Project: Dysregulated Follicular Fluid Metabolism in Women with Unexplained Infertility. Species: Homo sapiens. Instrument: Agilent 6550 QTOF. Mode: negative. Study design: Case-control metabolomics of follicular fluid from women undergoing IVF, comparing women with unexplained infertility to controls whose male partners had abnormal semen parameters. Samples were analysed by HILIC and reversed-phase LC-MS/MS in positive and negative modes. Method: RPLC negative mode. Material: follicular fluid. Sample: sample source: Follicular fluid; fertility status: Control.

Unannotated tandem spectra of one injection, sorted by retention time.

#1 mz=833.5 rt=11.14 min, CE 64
153.0	41
223.0	10
241.0	9
241.0	47
253.2	6
255.2	100
256.2	18
259.0	5
279.2	88
280.2	19
281.2	20
282.2	5
283.3	9
315.0	3

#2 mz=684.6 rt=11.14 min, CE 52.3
140.0	6
141.0	5
153.0	6
168.0	100
301.0	3
338.3	5
339.0	4
339.3	3
353.0	4
377.0	5
392.9	5
412.7	3
419.0	4
421.0	4

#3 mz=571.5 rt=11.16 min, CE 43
113.0	57
183.1	79
219.8	68
233.2	86
280.0	66
284.0	54
285.0	54
295.2	60
295.2	100
353.0	58
389.0	74
391.0	69
429.3	96
557.4	55

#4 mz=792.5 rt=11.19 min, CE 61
168.0	8
224.1	5
255.2	44
256.2	8
279.2	100
280.2	17
281.2	22
282.2	3

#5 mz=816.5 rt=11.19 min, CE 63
153.0	5
168.0	31
169.0	5
205.2	5
255.2	100
256.2	13
259.2	7
279.2	63
280.2	10
281.2	13
283.3	6
303.2	47
304.2	16
305.2	50

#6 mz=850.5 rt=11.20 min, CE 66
153.0	15
168.0	61
175.1	9
224.1	25
243.0	7
255.2	100
256.2	13
279.2	18
281.2	26
283.3	18
285.3	7
303.2	20
327.2	12
329.2	7

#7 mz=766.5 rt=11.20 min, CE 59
140.0	59
153.0	34
168.0	46
169.0	11
224.1	16
253.2	15
255.2	100
256.2	15
279.2	77
281.2	25
283.3	65
303.2	41
304.2	21
305.2	33

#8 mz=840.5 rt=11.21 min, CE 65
153.0	8
168.0	51
224.1	24
255.2	100
256.2	21
279.2	10
281.2	26
282.2	5
283.3	17
303.2	28
304.2	11
305.2	9
327.2	8
329.2	6

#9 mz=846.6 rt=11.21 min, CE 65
135.0	13
153.0	19
168.0	78
224.1	24
225.0	12
241.0	14
255.2	24
255.2	100
269.2	13
279.2	39
283.3	51
305.2	56
306.2	12
327.2	21

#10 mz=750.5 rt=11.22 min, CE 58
107.1	19
140.0	75
153.0	24
168.0	30
196.0	22
251.2	15
255.2	26
267.3	39
279.2	34
281.2	15
303.2	100
304.2	48
305.2	31
331.3	17

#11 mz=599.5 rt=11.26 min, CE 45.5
155.0	47
168.0	42
207.0	59
235.2	69
269.0	44
289.0	44
336.3	39
377.0	53
386.0	43
407.0	100
416.0	47
417.0	50
421.0	60
545.5	48

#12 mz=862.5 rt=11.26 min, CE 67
153.0	36
223.0	17
224.0	5
241.0	62
242.0	15
259.0	11
279.2	74
280.2	7
280.2	68
281.2	36
282.2	14
283.3	100
284.3	64
285.3	6

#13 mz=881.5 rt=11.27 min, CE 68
153.0	48
223.0	10
241.0	95
255.2	29
256.2	9
259.0	8
259.2	4
279.2	5
281.2	30
282.2	3
283.3	100
297.0	4
303.2	43
315.0	5

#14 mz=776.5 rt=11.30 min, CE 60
153.0	6
168.0	50
169.0	9
196.0	7
224.1	9
253.2	10
255.2	100
256.2	15
259.2	6
279.2	93
280.2	15
281.2	19
303.2	16
464.3	5

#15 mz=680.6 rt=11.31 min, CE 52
113.0	91
113.0	69
129.0	61
163.0	63
185.0	90
191.0	76
194.9	72
203.3	61
361.0	64
391.0	100
422.1	74
439.0	79
489.0	59
499.0	90

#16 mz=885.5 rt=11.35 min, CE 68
153.0	41
223.0	18
241.0	60
242.0	6
259.0	7
259.2	3
283.3	100
284.3	32
285.3	4
297.0	4
303.2	28
304.2	8
305.2	11
306.2	4

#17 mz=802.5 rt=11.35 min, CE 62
146.0	3
168.0	19
224.1	9
255.2	5
255.2	80
256.2	18
279.2	100
280.2	4
280.2	26
281.2	4
281.2	95
282.2	13
303.2	4

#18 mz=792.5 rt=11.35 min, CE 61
153.0	3
168.0	17
224.1	8
255.2	56
256.2	9
279.2	100
280.2	14
281.2	54
282.2	10

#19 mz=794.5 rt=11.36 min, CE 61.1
118.9	2
153.0	6
168.0	20
224.1	7
255.2	64
256.2	15
257.2	4
279.2	52
280.2	10
281.2	100
282.2	4
282.2	16
283.3	4
303.2	3

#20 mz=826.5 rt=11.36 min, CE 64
153.0	6
168.0	52
224.1	16
255.2	81
256.2	18
279.2	100
280.2	12
281.2	24
283.2	7
283.3	24
303.2	31
304.2	5
305.2	59
306.2	13

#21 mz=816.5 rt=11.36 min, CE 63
168.0	47
224.1	12
255.2	88
256.2	15
269.2	4
269.2	5
279.2	100
280.2	9
281.2	28
283.3	28
303.2	26
304.2	5
305.2	67
306.2	10

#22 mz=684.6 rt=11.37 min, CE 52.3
113.0	24
123.0	36
168.0	28
168.0	100
227.2	20
255.2	22
297.0	19
307.0	31
377.0	20
413.0	28
450.9	39
466.0	36
483.0	30
627.6	23

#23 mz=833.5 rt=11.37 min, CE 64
153.0	42
168.0	8
223.0	8
241.0	39
253.2	12
254.2	6
255.2	100
256.2	12
259.0	5
279.2	55
280.2	16
281.2	47
282.2	11
283.3	17

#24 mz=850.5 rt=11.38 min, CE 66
149.1	8
153.0	14
168.0	100
169.0	10
224.0	7
224.1	17
255.2	67
256.2	12
259.2	9
279.2	20
281.2	22
283.3	71
284.2	8
303.2	46

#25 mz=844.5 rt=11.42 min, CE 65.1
168.0	100
169.0	5
224.1	14
255.2	5
259.2	6
260.2	4
279.2	11
281.2	10
283.3	92
284.3	12
303.2	41
304.2	10
305.2	44
306.2	4

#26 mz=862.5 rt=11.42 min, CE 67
153.0	45
223.0	14
241.0	78
242.0	19
243.0	7
259.0	8
279.2	60
280.2	51
281.2	43
282.2	18
283.2	7
283.3	100
284.3	63
285.3	8

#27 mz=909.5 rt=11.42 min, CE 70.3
113.0	4
153.0	29
168.0	4
223.0	6
224.0	5
229.2	4
241.0	43
259.0	5
281.2	4
283.3	100
284.3	12
303.2	4
327.2	7
329.2	7

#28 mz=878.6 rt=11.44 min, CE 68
153.0	18
168.0	18
183.0	8
224.1	12
241.0	8
255.2	55
256.2	13
279.2	11
281.2	14
283.2	11
283.3	100
284.3	32
303.2	7
327.2	13

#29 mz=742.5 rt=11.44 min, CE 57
124.1	5
153.0	18
168.0	6
168.0	25
255.2	71
256.2	10
279.2	100
280.2	6
280.2	29
281.2	89
282.2	15
283.3	6
419.0	5
446.0	5

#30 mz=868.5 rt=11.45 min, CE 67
135.1	9
163.1	21
165.1	8
168.0	36
224.1	12
241.0	12
269.2	8
279.2	22
280.2	17
281.2	55
282.2	9
283.3	100
284.3	16
303.2	19

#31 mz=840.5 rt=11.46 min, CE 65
168.0	100
205.2	7
224.0	5
224.1	7
255.2	51
259.2	5
269.2	6
279.2	12
281.2	9
283.3	44
303.2	45
305.2	14
329.2	7
331.3	5

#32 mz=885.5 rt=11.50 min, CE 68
153.0	35
223.0	9
241.0	63
242.0	4
242.0	4
259.0	4
259.2	6
283.3	100
284.3	15
297.0	7
303.2	24
304.2	7
305.2	14
315.0	5

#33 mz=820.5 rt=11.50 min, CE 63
153.0	4
168.0	35
224.1	9
255.2	7
279.2	100
280.2	25
281.2	16
283.3	51
284.2	2
284.3	8
307.3	4

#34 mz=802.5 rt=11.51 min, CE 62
153.0	6
168.0	30
224.1	6
255.2	94
256.2	16
279.2	92
280.2	17
281.2	100
282.2	11
283.3	3
285.1	3
303.2	7
305.2	4
307.2	3

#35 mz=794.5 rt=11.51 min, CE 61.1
153.0	3
168.0	34
169.0	2
224.1	4
253.2	2
255.2	67
256.2	17
257.2	4
279.2	24
280.2	11
281.2	100
282.2	30
283.3	11
305.2	3

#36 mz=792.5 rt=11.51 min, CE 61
153.0	3
168.0	2
168.0	48
169.0	2
224.1	10
255.2	79
256.2	12
279.2	81
280.2	14
281.2	100
282.2	14
283.3	5
303.2	4

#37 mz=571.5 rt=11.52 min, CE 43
168.0	75
183.1	100
223.0	78
239.0	74
286.0	63
288.0	78
297.2	95
301.0	73
326.9	68
344.9	64
345.0	89
356.2	62
420.0	82
427.0	67

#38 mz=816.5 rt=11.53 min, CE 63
153.0	3
168.0	79
224.1	8
255.2	52
256.2	4
279.2	100
280.2	3
281.2	20
283.3	31
303.2	4
303.2	17
305.2	30
306.2	4
307.3	5

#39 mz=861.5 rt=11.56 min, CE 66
153.0	26
223.0	8
241.0	42
242.0	3
259.0	9
279.2	63
280.2	20
281.2	23
282.2	5
283.3	100
284.3	14
297.0	7
315.0	5
404.3	4

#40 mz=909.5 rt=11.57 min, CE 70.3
153.0	38
223.0	12
241.0	60
243.0	6
259.0	5
283.2	8
283.3	100
284.2	7
284.3	23
291.0	5
297.0	9
303.2	5
329.2	8
466.8	6

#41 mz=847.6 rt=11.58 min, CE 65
168.0	100
169.0	5
255.2	4
279.2	6
283.3	11
284.3	8
304.2	3
305.2	10
306.2	2
306.2	4
307.3	7
797.6	2

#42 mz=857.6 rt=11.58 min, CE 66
153.0	15
168.0	100
169.0	6
223.0	5
241.0	34
255.2	13
279.2	66
280.2	4
281.2	13
283.3	62
284.3	5
305.2	11
306.2	7
307.3	7

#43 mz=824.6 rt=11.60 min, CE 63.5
168.0	83
224.1	16
255.2	100
256.2	12
259.2	8
279.2	50
280.2	19
281.2	78
282.2	21
283.3	49
284.3	17
303.2	53
304.2	9
305.2	31

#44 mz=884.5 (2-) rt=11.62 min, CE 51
153.0	32
223.0	16
241.0	70
259.0	9
259.2	6
283.3	100
284.3	14
297.0	9
303.2	82
304.2	16
305.2	9
419.2	14
581.3	10
886.5	7

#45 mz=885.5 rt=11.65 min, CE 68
113.0	5
153.0	8
153.0	20
223.0	13
241.0	65
242.0	9
259.0	12
279.2	5
283.3	100
284.3	22
303.2	27
304.2	11
305.2	4
305.2	18

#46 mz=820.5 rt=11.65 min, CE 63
124.5	2
168.0	100
169.0	5
224.1	5
255.2	3
256.2	2
279.2	98
280.2	20
281.2	24
282.2	2
283.3	51
284.3	14
285.3	3
307.3	5

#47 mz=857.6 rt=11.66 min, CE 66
123.0	3
153.0	6
168.0	100
169.0	4
241.0	7
255.2	3
279.2	22
281.2	4
283.3	16
284.3	3
303.2	2
305.2	5
306.2	5
307.3	5

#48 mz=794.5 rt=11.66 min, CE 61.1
124.9	3
153.0	5
168.0	78
169.0	3
255.2	58
256.2	20
257.2	4
279.2	25
280.2	13
281.2	100
282.2	13
283.3	10
284.3	5
303.2	4

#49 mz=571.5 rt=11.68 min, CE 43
165.0	100
171.1	57
253.0	52
271.0	62
271.0	79
279.2	59
297.0	63
303.0	85
321.0	85
377.0	52
379.0	55
390.0	62
413.0	51
531.5	62

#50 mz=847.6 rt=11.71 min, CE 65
168.0	100
169.0	4
283.3	2
305.2	4
306.2	2

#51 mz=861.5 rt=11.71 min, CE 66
153.0	30
168.0	15
223.0	5
223.0	10
241.0	55
279.2	74
280.2	16
281.2	5
281.2	42
282.2	8
283.3	100
284.2	4
284.3	20
303.2	5

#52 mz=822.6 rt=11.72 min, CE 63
168.0	100
169.0	4
224.1	4
255.2	5
279.2	34
280.2	9
281.2	5
281.2	50
282.2	7
283.2	5
283.3	34
284.3	6
309.3	4
772.6	3

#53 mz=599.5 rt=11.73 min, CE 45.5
113.0	68
153.0	46
173.1	48
193.0	100
193.0	62
205.0	43
296.0	40
311.0	60
327.0	51
345.0	47
377.0	65
403.0	99
431.0	49
532.0	40

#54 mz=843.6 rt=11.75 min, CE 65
168.0	100
169.0	2
283.3	11
303.2	4
305.2	6

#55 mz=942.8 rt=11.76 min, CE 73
160.8	76
165.0	89
171.0	83
255.0	76
265.0	68
279.2	100
295.0	75
341.0	70
411.0	67
463.0	69
497.0	74
559.0	85
574.4	70
770.2	96

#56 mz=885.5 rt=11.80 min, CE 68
153.0	30
223.0	11
241.0	46
259.0	7
279.2	5
283.3	100
284.3	20
285.3	5
297.0	5
303.2	26
304.2	14
305.2	25
306.2	5
315.0	8

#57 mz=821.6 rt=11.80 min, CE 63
168.0	100
169.0	6
279.2	9
280.2	6
281.2	13
282.2	3
283.2	2
283.3	8
284.2	3
284.3	4

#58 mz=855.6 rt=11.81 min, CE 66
168.0	100
169.0	4
283.3	3
305.2	3

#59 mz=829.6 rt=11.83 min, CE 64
123.0	2
168.0	100
169.0	4
279.2	21
280.2	6
281.2	7
283.3	10
284.3	2
771.6	3

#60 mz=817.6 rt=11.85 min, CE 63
168.0	100
169.0	2
224.1	2
255.2	7
256.2	3
279.2	32
280.2	4
281.2	3
283.3	11
303.2	2
305.2	5

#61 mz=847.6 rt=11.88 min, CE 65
168.0	100
169.0	3

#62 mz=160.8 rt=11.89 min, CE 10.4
115.0	8
117.0	33
118.0	31
120.0	63
135.0	12
141.0	39
143.0	72
143.9	18
160.8	100
161.0	21

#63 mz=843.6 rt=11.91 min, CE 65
168.0	100
169.0	3
283.3	5
303.2	2
305.2	3

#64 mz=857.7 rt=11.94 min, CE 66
168.0	100
169.0	5
279.2	2
283.3	4

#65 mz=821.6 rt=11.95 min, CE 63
168.0	100
169.0	9
279.2	11
280.2	2
281.2	7
282.2	3
283.3	6
771.6	3

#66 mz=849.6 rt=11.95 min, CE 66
168.0	100
169.0	7
170.0	3
255.2	2

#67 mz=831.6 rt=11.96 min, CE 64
168.0	100
169.0	6
255.2	2
279.2	6
280.2	2
281.2	8
283.3	5

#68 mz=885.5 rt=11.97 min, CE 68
103.0	15
153.0	34
168.0	17
223.0	12
241.0	56
259.0	9
279.2	37
283.3	100
284.3	34
285.3	14
303.2	49
304.2	16
305.2	36
306.2	12

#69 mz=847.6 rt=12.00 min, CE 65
168.0	100
169.0	3

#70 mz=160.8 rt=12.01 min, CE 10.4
118.0	50
135.9	5
160.8	10
160.8	100
161.0	12
161.1	9
161.1	6

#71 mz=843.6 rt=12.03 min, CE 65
168.0	100
283.3	5
303.2	3
305.2	3

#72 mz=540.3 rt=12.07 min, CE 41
165.0	5
187.0	3
224.0	3
224.1	11
225.1	3
242.1	5
255.2	100
256.2	4
256.2	23
317.0	4
349.0	4
361.0	3
385.0	4
443.0	4

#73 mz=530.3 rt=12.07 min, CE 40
111.0	2
153.0	2
168.0	3
224.1	8
242.1	2
255.2	100
256.2	21
303.0	4
453.0	2

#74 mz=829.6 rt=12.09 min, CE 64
168.0	100
169.0	4
255.2	3
279.2	17
280.2	4
281.2	6
283.3	10
307.3	3
771.6	3

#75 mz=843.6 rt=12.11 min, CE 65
168.0	100
169.0	3
283.3	7
303.2	3
305.2	3

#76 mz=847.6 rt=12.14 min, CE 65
168.0	100
169.0	5

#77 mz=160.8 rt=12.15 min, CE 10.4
120.9	27
141.0	7
142.0	18
143.0	16
144.4	5
160.8	45
160.8	100
161.0	28

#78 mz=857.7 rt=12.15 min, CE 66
168.0	100
169.0	5
283.3	2

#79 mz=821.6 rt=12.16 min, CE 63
168.0	100
169.0	6
279.2	11
280.2	5
281.2	7
283.3	5
393.0	2
771.6	3
772.6	2

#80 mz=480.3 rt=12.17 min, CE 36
153.0	4
168.0	4
224.1	8
253.0	4
253.0	4
255.2	100
256.2	17
283.3	3
353.0	3
357.0	3
373.0	4
381.0	4
403.0	5
441.0	3

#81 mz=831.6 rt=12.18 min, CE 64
123.0	3
168.0	100
169.0	8
170.0	2
255.2	4
279.2	8
281.2	3
281.2	8
283.3	2
771.6	2

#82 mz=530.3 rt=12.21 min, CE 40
168.0	5
224.1	8
255.2	100
256.2	20
365.0	3

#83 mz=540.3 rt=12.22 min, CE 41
153.0	6
168.0	5
224.1	7
231.0	2
243.0	3
253.0	2
255.2	100
256.2	2
256.2	22
309.0	4
341.0	3
354.9	3
463.0	3
523.0	2

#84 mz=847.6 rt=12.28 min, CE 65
168.0	100
169.0	2

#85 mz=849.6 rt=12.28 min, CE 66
168.0	100
169.0	6
255.2	2
799.7	2

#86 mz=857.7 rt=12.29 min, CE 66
168.0	100
169.0	3
279.2	3
283.3	2

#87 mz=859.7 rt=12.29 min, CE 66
103.0	5
123.0	2
153.0	5
168.0	100
169.0	7
241.0	5
279.2	8
280.2	3
283.3	8
510.9	2
799.7	2

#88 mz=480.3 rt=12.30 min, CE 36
145.0	3
153.0	4
168.0	4
224.1	4
247.0	5
255.2	100
256.2	17
257.2	3
283.3	3
291.0	4
315.0	4
357.0	3
358.0	3
380.9	3

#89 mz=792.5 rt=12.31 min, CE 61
153.0	3
168.0	25
224.1	6
255.2	64
256.2	7
279.2	100
280.2	2
280.2	17
281.2	3
281.2	32
282.2	2
282.2	5

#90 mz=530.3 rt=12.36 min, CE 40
168.0	4
224.1	8
242.1	2
255.2	100
256.2	16
343.0	2

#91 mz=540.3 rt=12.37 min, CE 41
153.0	3
160.8	3
168.0	8
224.1	11
255.2	100
256.2	21
257.2	4
291.0	2
313.0	3
329.0	3
359.0	3
403.0	3
453.0	3
463.0	3
